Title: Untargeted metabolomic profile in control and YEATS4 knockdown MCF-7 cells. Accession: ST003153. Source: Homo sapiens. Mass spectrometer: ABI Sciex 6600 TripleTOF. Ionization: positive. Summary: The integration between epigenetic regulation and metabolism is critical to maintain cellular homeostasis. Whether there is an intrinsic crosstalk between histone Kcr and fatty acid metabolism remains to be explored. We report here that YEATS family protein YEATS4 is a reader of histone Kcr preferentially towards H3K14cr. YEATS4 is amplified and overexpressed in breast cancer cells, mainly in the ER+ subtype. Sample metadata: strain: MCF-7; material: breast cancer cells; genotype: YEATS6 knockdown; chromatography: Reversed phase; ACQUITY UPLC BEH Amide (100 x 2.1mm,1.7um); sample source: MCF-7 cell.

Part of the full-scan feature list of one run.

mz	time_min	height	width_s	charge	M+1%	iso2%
414.972	5.61	2.9e4	7	1	11	-
335.109	5.61	2.2e4	4	-	-	-
668.923	5.61	2.0e4	6	1	23	-
586.916	5.61	1.7e4	7	1	16	-
128.958	5.62	5.1e5	10	1	1	1
250.959	5.62	6.4e4	8	1	4	-
398.941	5.62	5.3e4	7	1	7	-
316.934	5.62	4.7e4	8	-	-	-
234.927	5.63	3.4e4	5	-	-	-
274.922	5.63	1.9e4	4	-	-	-
120.007	5.65	4.3e4	4	-	-	-
284.021	5.65	2.1e4	3	-	-	-
307.983	5.65	2.1e4	3	-	-	-
242.008	5.66	1.6e4	3	-	-	-
265.971	5.66	1.6e4	4	-	-	-
162.119	5.67	4.3e5	8	1	6	-
122.076	5.67	1.0e5	9	1	6	-
639.771	5.67	2.2e4	3	2	58	-
628.779	5.67	2.0e4	3	2	59	-
634.359	5.68	7.5e4	5	1	27	5
144.053	5.68	4.6e4	9	-	-	-
265.124	5.71	2.5e5	10	1	11	3
244.139	5.76	2.3e4	3	1	10	-
148.048	5.78	5.0e4	4	-	-	-
129.070	5.78	2.3e4	6	-	-	-
120.069	5.78	2.2e4	8	1	7	-
949.387	5.78	2.0e4	3	1	39	16
124.091	5.79	5.4e4	20	1	6	-
217.137	5.79	1.7e4	3	-	-	-
229.164	5.80	4.8e4	4	-	-	-
191.048	5.82	8.4e4	5	-	-	-
527.164	5.82	7.5e4	5	-	-	-
359.106	5.82	4.5e4	5	1	11	-
695.223	5.82	4.0e4	5	1	21	-
130.055	5.83	1.7e6	4	1	5	1
147.082	5.83	9.2e5	4	1	4	-
84.047	5.83	5.2e5	4	1	3	-
169.065	5.83	1.9e5	5	-	-	-
151.053	5.83	7.7e4	5	-	-	-
152.037	5.83	5.4e4	5	1	6	-
